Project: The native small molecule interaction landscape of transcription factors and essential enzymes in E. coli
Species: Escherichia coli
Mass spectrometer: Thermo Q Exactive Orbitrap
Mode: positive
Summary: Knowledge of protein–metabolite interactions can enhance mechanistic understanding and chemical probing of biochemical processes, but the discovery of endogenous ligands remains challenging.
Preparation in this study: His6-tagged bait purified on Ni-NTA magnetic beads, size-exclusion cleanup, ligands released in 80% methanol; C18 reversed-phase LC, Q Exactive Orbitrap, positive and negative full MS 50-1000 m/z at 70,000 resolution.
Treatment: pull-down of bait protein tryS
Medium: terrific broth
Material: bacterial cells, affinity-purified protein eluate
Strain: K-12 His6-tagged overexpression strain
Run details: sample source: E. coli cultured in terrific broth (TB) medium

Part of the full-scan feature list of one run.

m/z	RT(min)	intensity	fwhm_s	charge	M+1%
220.042	0.18	3.1e4	15	-	-
366.187	0.20	3.1e4	14	-	-
329.246	0.20	2.7e4	8	-	-
204.052	0.20	2.6e4	8	-	-
305.099	0.22	6.4e4	17	-	-
378.101	0.24	2.8e4	8	-	-
137.115	0.26	3.4e4	9	-	-
319.167	0.33	3.4e4	21	-	-
354.822	0.33	3.0e4	12	-	-
327.160	0.37	3.5e4	9	-	-
208.938	0.39	3.4e4	17	-	-
171.022	0.39	2.3e4	10	-	-
359.144	0.43	4.6e4	31	-	-
380.873	0.43	3.3e4	9	-	-
328.853	0.46	3.9e4	6	-	-
443.973	0.48	4.2e4	17	-	-
164.930	0.48	3.3e4	14	-	-
262.036	0.50	3.2e4	15	-	-
246.076	0.52	4.4e4	21	-	-
877.817	0.52	3.6e4	22	-	-
246.863	0.54	2.5e4	8	-	-
339.007	0.58	5.7e4	28	-	-
233.079	0.58	2.5e4	19	-	-
156.954	0.58	2.2e4	8	-	-
300.012	0.61	5.4e4	23	-	-
184.919	0.65	4.2e4	24	-	-
180.101	0.65	3.4e4	10	-	-
117.986	0.65	3.0e4	23	-	-
246.077	0.65	2.4e4	13	-	-
132.138	0.67	4.5e4	35	-	-
241.231	0.67	4.2e4	14	-	-
235.333	0.69	7.5e4	48	-	-
329.246	0.69	5.8e4	14	-	-
415.131	0.69	2.8e4	18	-	-
309.168	0.71	5.0e4	19	-	-
337.162	0.71	3.6e4	15	-	-
469.148	0.71	3.1e4	12	-	-
363.183	0.71	3.1e4	8	-	-
203.243	0.73	7.4e4	10	-	-
297.212	0.73	7.0e4	22	-	-
235.335	0.73	4.5e4	14	-	-
367.148	0.76	4.5e4	9	-	-
234.076	0.76	2.1e4	5	-	-
258.223	0.80	4.8e4	19	-	-
302.004	0.80	4.1e4	10	-	-
235.140	0.82	5.8e4	37	-	-
137.115	0.82	3.5e4	10	-	-
120.123	0.84	3.6e4	9	-	-
248.911	1.23	8.7e4	9	-	-
209.941	1.25	8.6e4	13	-	-
108.081	1.31	7.8e4	20	-	-
575.111	1.31	6.4e4	22	-	-
606.020	1.31	6.4e4	8	-	-
134.117	1.35	5.2e4	16	-	-
666.981	1.39	8.0e4	6	-	-
341.995	1.39	5.9e4	20	-	-
415.035	1.41	6.2e4	15	-	-
282.044	1.43	5.0e4	17	-	-
260.886	1.45	7.2e4	7	-	-
1391.372	1.49	5.7e4	26	-	-
531.147	1.51	8.1e4	15	-	-
319.189	1.51	7.4e4	47	-	-
553.129	1.51	5.4e4	13	-	-
222.086	1.53	6.5e4	22	-	-
302.003	1.55	6.7e4	24	-	-
292.180	1.55	5.6e4	16	-	-
111.066	1.55	3.7e4	13	-	-
353.206	1.60	6.7e4	43	-	-
132.138	1.62	5.8e4	27	-	-
976.662	1.64	4.9e4	11	-	-
407.968	1.64	4.1e4	9	-	-
293.243	1.68	5.6e4	10	-	-
122.096	1.68	4.1e4	14	-	-
403.884	1.72	3.2e4	9	-	-
220.894	1.74	8.6e4	13	-	-
108.081	1.74	4.3e4	23	-	-
173.078	1.74	4.0e4	23	-	-
502.837	1.83	8.6e4	17	-	-
564.837	1.83	7.4e4	19	-	-
159.149	1.83	4.6e4	63	-	-
292.881	1.85	8.2e4	19	-	-
350.847	1.85	5.8e4	24	-	-
608.775	1.85	5.1e4	33	-	-
436.839	1.85	4.8e4	24	-	-
240.854	1.85	4.6e4	23	-	-
222.961	1.85	3.3e4	13	-	-
524.819	1.87	7.6e4	22	-	-
480.855	1.89	8.2e4	14	-	-
542.856	1.89	7.5e4	19	-	-
430.006	1.89	6.2e4	40	-	-
434.829	1.89	6.2e4	13	-	-
877.817	1.89	4.2e4	23	-	-
546.801	1.89	4.0e4	20	-	-
358.852	1.89	3.6e4	14	-	-
242.877	1.89	3.4e4	14	-	-
164.920	1.89	2.9e4	11	-	-
111.065	1.89	2.5e4	8	-	-
268.901	1.91	8.5e4	11	-	-
407.998	1.91	7.7e4	29	-	-
586.819	1.91	6.7e4	15	-	-
228.909	1.91	6.2e4	10	-	-
473.970	1.91	5.9e4	31	-	-
652.764	1.91	5.4e4	8	-	-
674.746	1.91	5.2e4	16	-	-
584.756	1.91	4.7e4	28	-	-
204.246	1.91	3.3e4	15	-	-
202.891	1.91	3.1e4	10	-	-
518.785	1.93	4.8e4	14	-	-
630.783	1.93	4.7e4	15	-	-
513.962	1.93	4.7e4	52	-	-
186.917	1.95	8.0e4	18	-	-
478.792	1.95	6.1e4	23	-	-
268.862	1.95	5.0e4	15	-	-
413.264	1.95	2.5e4	9	-	-
648.820	1.97	6.5e4	19	-	-
139.987	1.97	3.2e4	36	-	-
224.257	2.00	3.2e4	34	-	-
579.933	2.02	6.6e4	15	-	-
221.891	2.02	6.1e4	61	-	-
202.216	2.02	5.5e4	24	-	-
261.883	2.02	5.0e4	51	-	-
557.951	2.02	4.1e4	10	-	-
222.962	2.02	4.1e4	22	-	-
105.131	2.02	3.3e4	13	-	-
117.959	2.04	4.9e4	81	-	-
235.331	2.08	6.9e4	40	-	-
176.875	2.08	2.7e4	19	-	-
158.076	2.10	4.2e4	14	-	-
176.057	2.12	3.4e4	12	-	-
217.084	2.19	3.8e4	21	-	-
508.845	2.19	2.9e4	9	-	-
658.773	2.19	2.4e4	10	-	-
242.028	2.21	6.3e4	73	-	-
198.039	2.23	4.3e4	15	-	-
115.964	2.25	8.1e4	29	-	-
238.247	2.25	3.4e4	13	-	-
134.117	2.27	5.2e4	37	-	-
222.086	2.27	3.5e4	23	-	-
518.785	2.32	2.9e4	18	-	-
155.920	2.34	8.3e4	64	-	-
218.045	2.34	5.2e4	40	-	-
478.792	2.34	3.7e4	10	-	-
279.084	2.38	7.1e4	78	-	-
322.171	2.40	5.4e4	38	-	-
407.998	2.40	4.5e4	36	-	-
176.057	2.40	2.9e4	9	-	-
603.952	2.42	5.1e4	30	-	-
579.933	2.44	5.8e4	24	-	-
263.069	2.44	3.7e4	14	-	-
224.257	2.47	4.1e4	19	-	-
180.901	2.47	3.8e4	10	-	-
704.799	2.49	2.5e4	8	-	-
457.996	2.53	4.3e4	18	-	-
473.970	2.53	3.6e4	8	-	-
262.042	2.55	4.7e4	14	-	-
476.006	2.55	4.4e4	32	-	-
154.922	2.57	7.8e4	53	-	-
198.039	2.57	2.9e4	5	-	-
170.177	2.59	4.4e4	12	-	-
204.246	2.59	3.5e4	14	-	-
364.189	2.62	7.1e4	60	-	-
338.009	2.62	5.0e4	14	-	-
158.985	2.64	5.2e4	49	-	-
195.066	2.64	3.7e4	28	-	-
134.117	2.64	3.0e4	10	-	-
261.073	2.66	6.3e4	82	-	-
295.168	2.66	4.8e4	10	-	-
146.153	2.66	4.7e4	82	-	-
326.858	2.66	4.2e4	12	-	-
283.056	2.66	3.5e4	8	-	-
178.158	2.66	3.1e4	10	-	-
186.221	2.68	8.4e4	37	-	-
130.957	2.68	4.5e4	13	-	-
224.881	2.68	4.1e4	21	-	-
156.918	2.68	3.2e4	21	-	-
329.246	2.70	4.4e4	17	-	-
200.980	2.72	6.0e4	41	-	-
541.978	2.72	3.8e4	28	-	-
314.902	2.72	3.6e4	28	-	-
224.912	2.72	2.8e4	10	-	-
363.196	2.74	3.4e4	15	-	-
255.219	2.77	5.3e4	14	-	-
513.963	2.79	3.2e4	12	-	-
132.138	2.81	5.9e4	99	-	-
298.017	2.83	7.7e4	60	-	-
287.064	2.83	5.0e4	15	-	-
579.934	2.83	3.2e4	12	-	-
233.043	2.89	3.2e4	26	-	-
222.962	2.94	2.9e4	6	-	-
139.987	2.96	4.8e4	18	-	-
443.973	2.96	3.6e4	30	-	-
178.158	2.96	3.1e4	6	-	-
293.172	2.98	7.8e4	37	-	-
192.052	2.98	6.9e4	17	-	-
338.009	2.98	4.5e4	19	-	-
184.057	2.98	2.6e4	10	-	-
117.986	3.00	3.1e4	24	-	-
134.117	3.02	4.3e4	24	-	-
187.113	3.02	3.1e4	9	-	-
513.962	3.04	4.9e4	6	-	-
295.168	3.04	4.4e4	13	-	-
158.985	3.04	4.2e4	15	-	-
531.148	3.04	3.7e4	15	-	-
118.259	3.06	3.2e4	53	-	-
1391.373	3.11	4.8e4	49	-	-
877.817	3.13	6.4e4	33	-	-
201.069	3.13	4.4e4	67	-	-
457.995	3.13	4.0e4	30	-	-
407.998	3.17	3.6e4	18	-	-
498.014	3.17	3.2e4	10	-	-
118.159	3.24	3.9e4	10	-	-
178.158	3.26	3.8e4	17	-	-
302.004	3.26	3.7e4	12	-	-
309.167	3.28	5.0e4	14	-	-
158.985	3.30	5.4e4	18	-	-
451.988	3.30	3.1e4	8	-	-
396.848	3.32	4.9e4	8	-	-
240.221	3.32	4.5e4	50	-	-
341.995	3.32	4.0e4	12	-	-
159.149	3.34	4.2e4	33	-	-
368.006	3.34	4.1e4	17	-	-
203.242	3.36	8.6e4	8	-	-
146.153	3.36	4.3e4	18	-	-
261.073	3.39	4.1e4	9	-	-
120.138	3.41	8.6e4	119	-	-
402.295	3.45	3.6e4	9	-	-
372.285	3.49	7.3e4	12	-	-
152.070	3.49	4.6e4	22	-	-
194.117	3.53	4.9e4	15	-	-
155.117	3.56	4.9e4	13	-	-
116.962	3.60	5.1e4	14	-	-
203.241	3.66	6.9e4	23	-	-
105.131	3.68	3.9e4	6	-	-
233.043	3.68	3.0e4	17	-	-
252.119	3.71	8.4e4	9	-	-
381.190	3.75	5.0e4	37	-	-
603.952	3.75	4.1e4	19	-	-
414.033	3.77	3.0e4	17	-	-
202.216	3.79	5.9e4	27	-	-
116.962	3.81	4.8e4	10	-	-
224.257	3.81	4.0e4	29	-	-
302.004	3.83	4.3e4	9	-	-
235.331	3.85	6.9e4	8	-	-
184.888	3.85	5.4e4	49	-	-
139.987	3.90	5.9e4	32	-	-
118.259	3.90	3.8e4	10	-	-
137.115	3.92	7.4e4	58	-	-
158.985	3.92	6.1e4	26	-	-
468.331	3.94	4.6e4	10	-	-
329.245	3.96	5.6e4	41	-	-
117.959	3.96	3.2e4	9	-	-
553.129	4.09	8.6e4	18	-	-
380.874	4.09	5.9e4	17	-	-
164.929	4.09	5.0e4	13	-	-
877.818	4.09	4.8e4	23	-	-
164.143	4.11	5.6e4	12	-	-
125.113	4.11	5.0e4	38	-	-
317.209	4.11	3.4e4	13	-	-
509.140	4.24	7.6e4	36	-	-
240.221	4.26	4.6e4	10	-	-
121.130	4.26	4.0e4	13	-	-
204.251	4.28	6.1e4	23	-	-
364.187	4.28	4.6e4	22	-	-
531.148	4.30	7.0e4	84	-	-
181.130	4.30	4.9e4	42	-	-
132.138	4.32	3.9e4	9	-	-
250.891	4.32	3.3e4	20	-	-
381.190	4.34	5.9e4	10	-	-
183.185	4.37	3.4e4	9	-	-
319.167	4.39	4.3e4	13	-	-
575.111	4.41	7.2e4	127	-	-
241.231	4.41	5.4e4	19	-	-
295.236	4.41	5.1e4	12	-	-
118.091	4.41	4.3e4	12	-	-
158.986	4.41	4.1e4	14	-	-
125.113	4.41	4.0e4	9	-	-
286.247	4.43	3.9e4	8	-	-
202.216	4.52	4.5e4	10	-	-
292.180	4.54	7.1e4	143	-	-
367.148	4.56	4.7e4	34	-	-
224.257	4.58	3.9e4	33	-	-
118.259	4.62	4.2e4	45	-	-
468.331	4.69	6.9e4	34	-	-
118.092	4.69	4.4e4	18	-	-
240.221	4.71	4.9e4	13	-	-
186.221	4.73	6.6e4	73	-	-
302.034	4.73	5.1e4	8	-	-
118.151	4.73	4.9e4	6	-	-
117.986	4.75	5.2e4	11	-	-
324.169	4.75	4.2e4	10	-	-
329.246	4.75	3.9e4	13	-	-
181.130	4.77	5.7e4	28	-	-
126.127	4.81	4.8e4	23	-	-
493.407	4.81	3.9e4	10	-	-
364.187	4.90	6.7e4	32	-	-
877.817	4.92	4.8e4	22	-	-
232.087	4.92	4.7e4	29	-	-
575.111	4.92	4.6e4	6	-	-
118.225	4.96	3.5e4	17	-	-
164.929	5.00	2.9e4	9	-	-
324.169	5.05	5.4e4	8	-	-
240.221	5.05	5.4e4	29	-	-
436.014	5.05	4.7e4	13	-	-
196.071	5.05	4.1e4	19	-	-
404.179	5.07	6.3e4	34	-	-
132.138	5.07	4.2e4	11	-	-
525.082	5.09	6.9e4	24	-	-
203.243	5.11	8.8e4	20	-	-
459.111	5.11	5.8e4	20	-	-
709.185	5.15	5.9e4	231	-	-
224.257	5.15	5.1e4	17	-	-
137.115	5.17	5.0e4	18	-	-
118.093	5.17	4.8e4	11	-	-
342.197	5.20	7.2e4	37	-	-
180.101	5.24	6.2e4	25	-	-
377.178	5.24	5.2e4	32	-	-
381.190	5.26	8.1e4	38	-	-
152.070	5.28	5.5e4	38	-	-
126.127	5.30	5.7e4	15	-	-
514.252	5.34	7.6e4	23	-	-
117.986	5.34	7.0e4	69	-	-
324.169	5.34	6.6e4	25	-	-
317.210	5.37	6.9e4	11	-	-
419.118	5.39	4.8e4	24	-	-
329.246	5.41	4.5e4	13	-	-
341.995	5.45	4.6e4	11	-	-
220.246	5.49	7.2e4	78	-	-
363.147	5.51	7.4e4	39	-	-
445.125	5.51	4.4e4	11	-	-
121.130	5.51	3.3e4	11	-	-
369.150	5.53	7.8e4	41	-	-
877.818	5.53	5.3e4	29	-	-
459.110	5.56	5.3e4	20	-	-
204.246	5.56	4.2e4	19	-	-
202.216	5.60	6.0e4	23	-	-
218.189	5.66	6.8e4	22	-	-
317.210	5.66	5.2e4	14	-	-
137.115	5.66	4.7e4	9	-	-
118.225	5.66	4.5e4	27	-	-
404.179	5.68	6.5e4	8	-	-
255.219	5.68	5.0e4	29	-	-
352.032	5.79	5.7e4	18	-	-
575.111	5.81	5.3e4	20	-	-
180.101	5.81	4.9e4	6	-	-
563.959	5.81	3.4e4	11	-	-
326.053	5.83	7.3e4	29	-	-
274.909	5.85	8.4e4	19	-	-
208.938	5.85	7.2e4	27	-	-
525.083	5.85	6.6e4	36	-	-
531.147	5.85	5.8e4	13	-	-
329.246	5.85	5.0e4	10	-	-
553.129	5.87	7.3e4	13	-	-
126.127	5.89	5.8e4	17	-	-
168.945	5.92	8.2e4	33	-	-
392.024	5.92	7.4e4	34	-	-
432.017	5.92	6.9e4	18	-	-
204.251	5.92	6.4e4	47	-	-
341.995	5.94	7.8e4	27	-	-
144.927	5.94	7.4e4	39	-	-
238.247	5.96	8.7e4	14	-	-
459.111	5.96	7.6e4	19	-	-
259.226	5.96	4.7e4	8	-	-
118.225	5.98	4.4e4	17	-	-
196.071	6.00	3.7e4	6	-	-
132.138	6.06	5.0e4	9	-	-
118.093	6.09	5.2e4	17	-	-
118.020	6.11	4.9e4	34	-	-
514.252	6.13	6.2e4	11	-	-
516.315	6.23	8.6e4	10	-	-
357.144	6.23	7.3e4	8	-	-
324.169	6.25	7.6e4	36	-	-
164.143	6.25	7.2e4	9	-	-
180.101	6.25	5.8e4	36	-	-
156.078	6.30	4.9e4	16	-	-
536.234	6.36	6.2e4	15	-	-
152.070	6.38	5.9e4	8	-	-
877.818	6.46	7.4e4	42	-	-
401.108	6.46	7.1e4	25	-	-
246.068	6.48	5.5e4	19	-	-
118.091	6.50	6.3e4	6	-	-
329.246	6.50	6.1e4	10	-	-
363.183	6.52	8.1e4	36	-	-
118.153	6.52	6.6e4	12	-	-
362.133	6.57	7.0e4	17	-	-
121.130	6.57	6.7e4	12	-	-
204.250	6.57	6.1e4	16	-	-
238.247	6.59	8.4e4	10	-	-
240.221	6.59	6.4e4	34	-	-
368.151	6.65	7.6e4	17	-	-
397.111	6.69	7.1e4	7	-	-
400.109	6.73	8.7e4	29	-	-
445.125	6.75	5.8e4	15	-	-
877.817	6.80	8.1e4	14	-	-
118.092	6.80	6.6e4	17	-	-
118.225	6.80	6.3e4	41	-	-
181.131	6.86	8.3e4	31	-	-
298.215	6.88	7.6e4	35	-	-
359.134	7.00	7.5e4	22	-	-
255.219	7.06	8.7e4	10	-	-
301.223	7.10	5.7e4	9	-	-
367.136	7.19	7.6e4	10	-	-
368.151	7.23	6.6e4	12	-	-
425.376	7.35	7.5e4	7	-	-
572.415	7.37	7.3e4	6	-	-
294.178	7.60	8.5e4	10	-	-
121.130	8.06	8.2e4	8	-	-
